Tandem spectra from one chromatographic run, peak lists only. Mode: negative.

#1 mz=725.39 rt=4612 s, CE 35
- above 70% of base peak: 553.34
- 30-70%: 255.31,391.31
- 10-30%: 223.04,241.03,297.14,571.38
- below 10%: 307.07,399.04,454.16,469.29,501.14,563.33,564.15,589.50,681.36

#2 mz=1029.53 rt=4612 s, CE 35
- above 70% of base peak: 901.53,1000.52
- 30-70%: 883.73,1012.40
- 10-30%: 673.49,871.65,984.02,994.63
- below 10%: 395.08,485.25,598.56,652.44,653.72,740.37,822.17,833.61,853.38,882.79,909.97,950.71,954.21,970.70,972.89

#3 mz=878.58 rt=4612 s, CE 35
- above 70% of base peak: 819.60
- 10-30%: 818.60
- below 10%: 325.29,571.24,747.45,748.35,849.85,857.90,861.70

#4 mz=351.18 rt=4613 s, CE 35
- above 70% of base peak: 271.23
- 10-30%: 316.16
- below 10%: 272.07,307.20,313.97,315.05,332.36,333.29,336.13

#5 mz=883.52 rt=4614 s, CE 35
- above 70% of base peak: 329.24
- 30-70%: 465.36,627.44
- 10-30%: 553.47,571.38,721.54
- below 10%: 255.18,391.27,645.48,783.69

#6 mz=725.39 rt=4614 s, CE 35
- above 70% of base peak: 553.32
- 30-70%: 255.30,391.32
- 10-30%: 223.09,241.06,469.16,571.35
- below 10%: 297.11,307.18,315.13,409.32,487.45,510.79,554.32,565.05,595.13,664.53,678.93,679.68,707.48

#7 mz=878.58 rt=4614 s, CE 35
- above 70% of base peak: 818.53
- below 10%: 747.44,819.17

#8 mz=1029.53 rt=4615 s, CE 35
- above 70% of base peak: 901.62
- 30-70%: 1012.57
- 10-30%: 652.71,871.55,883.74,970.81,1000.77
- below 10%: 386.30,475.31,728.32,729.02,763.90,825.35,841.57,860.49,912.13,954.18,992.55

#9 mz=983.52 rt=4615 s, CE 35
- above 70% of base peak: 965.50
- 10-30%: 479.09,567.36,657.56,775.19,793.40,837.56,921.67,932.15
- below 10%: 307.14,339.00,497.35,499.34,539.44,541.90,639.39,682.59,719.59,729.47,810.86,884.35,896.37,903.57,921.05,923.58,926.47,937.11,939.21

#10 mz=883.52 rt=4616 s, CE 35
- above 70% of base peak: 329.28
- 30-70%: 465.28,627.32
- 10-30%: 553.28,571.33,721.38
- below 10%: 255.19,315.20,391.28,645.44,783.47

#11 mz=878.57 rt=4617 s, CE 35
- above 70% of base peak: 818.53
- below 10%: 747.43

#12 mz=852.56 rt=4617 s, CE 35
- above 70% of base peak: 792.55,793.53
- below 10%: 721.62,722.53,794.55,806.54

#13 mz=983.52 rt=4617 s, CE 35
- above 70% of base peak: 567.53,921.54,965.47
- 30-70%: 657.51,775.49,837.50,903.55
- 10-30%: 463.62,479.61,595.37,639.27,675.66,714.93,719.74,819.27,823.49,895.42,901.66,902.61,962.07,966.24
- below 10%: 547.34,671.29,723.44,809.58,835.51,853.61,945.42

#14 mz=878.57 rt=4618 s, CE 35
- above 70% of base peak: 819.57
- 30-70%: 818.56
- below 10%: 717.54,747.65,748.51,805.73,861.66

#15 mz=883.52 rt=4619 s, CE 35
- above 70% of base peak: 329.25
- 30-70%: 465.31
- 10-30%: 553.32,571.41,627.42,721.48
- below 10%: 255.24,391.36,645.51

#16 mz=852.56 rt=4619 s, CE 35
- above 70% of base peak: 792.54
- below 10%: 721.51,793.23,806.62

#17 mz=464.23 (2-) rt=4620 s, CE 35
- above 70% of base peak: 375.29,736.43,753.42
- 30-70%: 241.04,255.25,391.31,553.40,673.29,687.50,754.44
- 10-30%: 223.12,295.05,296.93,357.37,376.30,407.21,428.19,451.34,575.42,688.59,737.36,777.44
- below 10%: 256.26,293.36,336.33,408.23,511.29,674.39

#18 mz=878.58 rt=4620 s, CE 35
- above 70% of base peak: 818.56
- below 10%: 747.62

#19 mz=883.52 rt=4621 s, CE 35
- above 70% of base peak: 329.27
- 30-70%: 465.31,627.34
- 10-30%: 330.32,553.41,571.37,721.47
- below 10%: 255.23,297.02,311.24,391.16,392.31,466.28,483.12,554.48,572.47,628.34,645.24,646.54,722.56

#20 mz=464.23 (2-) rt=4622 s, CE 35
- above 70% of base peak: 255.23,375.30,736.37,753.42
- 30-70%: 241.07,391.33,553.39,575.32,687.66,737.44
- 10-30%: 191.02,295.42,297.22,336.32,345.27,357.33,376.26,407.25,451.24,576.50,673.46,754.59
- below 10%: 256.27,383.47,447.34,625.61,639.44,777.55

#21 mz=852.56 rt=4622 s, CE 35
- above 70% of base peak: 792.58
- below 10%: 721.58,806.25

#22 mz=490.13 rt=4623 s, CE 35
- above 70% of base peak: 454.23
- below 10%: 452.26

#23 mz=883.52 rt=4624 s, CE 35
- above 70% of base peak: 329.27
- 30-70%: 465.30
- 10-30%: 330.41,553.41,571.45,627.33,721.47
- below 10%: 255.33,293.40,391.26,409.35,466.32,554.39,572.26,628.34,645.42,722.61

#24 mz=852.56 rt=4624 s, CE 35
- above 70% of base peak: 792.52
- below 10%: 721.50

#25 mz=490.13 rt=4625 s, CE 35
- above 70% of base peak: 454.22
- below 10%: 452.31

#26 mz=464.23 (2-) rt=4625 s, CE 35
- above 70% of base peak: 241.04,255.28,375.26,736.38,753.46
- 30-70%: 391.28,553.37,673.38,687.56,688.72,754.52
- 10-30%: 191.14,295.29,297.22,336.22,345.35,357.32,376.37,407.39,428.41,481.47,554.33,575.41,737.42,778.64
- below 10%: 293.44,451.23,576.40

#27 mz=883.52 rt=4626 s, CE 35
- above 70% of base peak: 329.28
- 30-70%: 465.24
- 10-30%: 330.37,553.45,627.33
- below 10%: 255.24,258.98,293.20,297.10,315.18,391.27,392.24,466.36,554.44,571.39,572.52,628.37,721.50,722.60

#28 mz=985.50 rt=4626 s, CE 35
- above 70% of base peak: 905.61
- 30-70%: 884.41,903.52,922.46,927.16,941.85
- 10-30%: 629.38,775.43,900.02,904.54,923.68,963.66
- below 10%: 471.04,911.77,925.27,939.44

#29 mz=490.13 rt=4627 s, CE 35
- above 70% of base peak: 454.23
- below 10%: 452.40,455.19

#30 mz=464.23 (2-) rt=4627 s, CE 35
- above 70% of base peak: 375.22,736.47,753.53
- 30-70%: 241.02,255.32,391.31,407.39,553.32,673.23,687.54
- 10-30%: 293.22,297.18,336.42,357.25,376.30,392.47,420.00,428.25,431.21,481.39,554.34,575.47,674.44,737.44,754.46,755.59,777.57
- below 10%: 576.47

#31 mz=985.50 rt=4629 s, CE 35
- above 70% of base peak: 568.64,881.24,917.01,938.25,961.45
- 30-70%: 287.91,571.49,665.01,695.39,729.40,800.95,851.84,859.06,892.12,925.08,941.58,967.31
- 10-30%: 296.34,479.66,480.63,720.77,756.05,905.00,905.75,922.48,923.56,939.31
- below 10%: 966.28

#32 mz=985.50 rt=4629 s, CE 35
- above 70% of base peak: 967.75
- 30-70%: 927.62,940.03
- 10-30%: 431.22,803.81,928.69,941.16,952.49
- below 10%: 613.48,656.20,896.01,906.78

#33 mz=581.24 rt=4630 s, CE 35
- above 70% of base peak: 537.22
- 10-30%: 493.43
- below 10%: 325.12,519.38

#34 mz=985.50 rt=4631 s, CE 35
- above 70% of base peak: 865.46,869.85,905.17,966.55
- 30-70%: 641.07,743.80,753.31
- 10-30%: 437.63,535.76,568.46,894.88,911.61,925.84,941.72
- below 10%: 967.37

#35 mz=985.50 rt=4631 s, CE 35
- above 70% of base peak: 654.98,675.21,886.69
- 30-70%: 806.59,873.92,906.29,941.47,942.65,968.03,971.42
- 10-30%: 329.13,415.40,494.38,672.16,905.16,928.09,956.40,966.13

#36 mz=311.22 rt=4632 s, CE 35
- above 70% of base peak: 293.32
- 30-70%: 171.15
- 10-30%: 181.18,183.03,201.17,275.35
- below 10%: 138.99,155.11,185.16,195.10,197.14,199.17,211.13,249.29,267.34,274.66,291.33

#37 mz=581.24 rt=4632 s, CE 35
- above 70% of base peak: 537.28
- 30-70%: 493.37

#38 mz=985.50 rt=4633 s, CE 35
- above 70% of base peak: 649.16,957.37,968.29
- 30-70%: 633.26,686.49,704.76,806.25,925.55,940.37,947.35,955.57
- 10-30%: 472.93,669.20,671.97,918.30,941.43
- below 10%: 479.40

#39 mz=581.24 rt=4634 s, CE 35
- above 70% of base peak: 537.20
- 30-70%: 493.36

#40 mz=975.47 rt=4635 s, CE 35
- above 70% of base peak: 939.61

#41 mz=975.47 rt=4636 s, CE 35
- above 70% of base peak: 939.49
- below 10%: 937.47

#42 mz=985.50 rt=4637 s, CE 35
- above 70% of base peak: 897.56
- 30-70%: 650.27,747.57,840.63,854.47,887.10,907.61,926.25,940.91,957.15,968.98
- 10-30%: 392.81,502.21,634.67,773.23,816.89,865.65,867.95,896.75,913.69,943.62,953.70,970.13
- below 10%: 825.51,847.38,929.92

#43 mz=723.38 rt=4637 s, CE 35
- above 70% of base peak: 677.20
- 10-30%: 397.21
- below 10%: 466.21,602.86,662.46,705.14

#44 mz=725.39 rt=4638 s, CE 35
- above 70% of base peak: 553.45
- 30-70%: 255.32,391.21,678.27
- 10-30%: 223.05,241.13,469.25,571.47,679.33
- below 10%: 297.05,307.02,315.17,397.57,563.59,689.29,707.10

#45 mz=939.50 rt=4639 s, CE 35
- above 70% of base peak: 643.47,921.53,922.53
- 30-70%: 485.44,644.53,877.54
- 10-30%: 465.45,486.44,553.55,731.45,732.58,793.59,878.56
- below 10%: 453.27,466.50,483.45,554.65,581.45,599.33,625.42,626.45,749.40,750.46,775.48,794.47,881.55,893.48,894.63

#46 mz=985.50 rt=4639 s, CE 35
- above 70% of base peak: 897.22
- 30-70%: 479.40,660.22,745.67,910.64
- 10-30%: 581.59,830.29,871.49,876.08,902.45,929.07,943.89,958.48,969.38
- below 10%: 569.58,889.82,975.65

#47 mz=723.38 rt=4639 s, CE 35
- above 70% of base peak: 677.22
- below 10%: 397.10,662.32

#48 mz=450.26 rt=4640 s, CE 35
- above 70% of base peak: 253.23
- below 10%: 152.99

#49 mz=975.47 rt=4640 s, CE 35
- above 70% of base peak: 939.54
- below 10%: 871.76,937.50,957.38

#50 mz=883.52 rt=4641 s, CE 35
- above 70% of base peak: 329.28
- 30-70%: 465.37
- 10-30%: 553.39,571.42,627.46,721.51
- below 10%: 255.38,391.34,645.39

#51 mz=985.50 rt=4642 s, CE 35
- above 70% of base peak: 929.63,943.45,969.45
- 30-70%: 827.45,872.77,907.76,922.67,928.12,941.22,942.43,947.16
- 10-30%: 467.43,483.72,585.42,622.10,807.46,853.89,875.24,886.42,905.74,966.97,968.74
- below 10%: 561.69,752.08,924.83

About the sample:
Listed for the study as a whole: food metagenome, blank sample
MS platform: LTQ-FT (Thermo Fisher Scientific)
Sample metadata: food: Pork hum; organism: food metagenome
Data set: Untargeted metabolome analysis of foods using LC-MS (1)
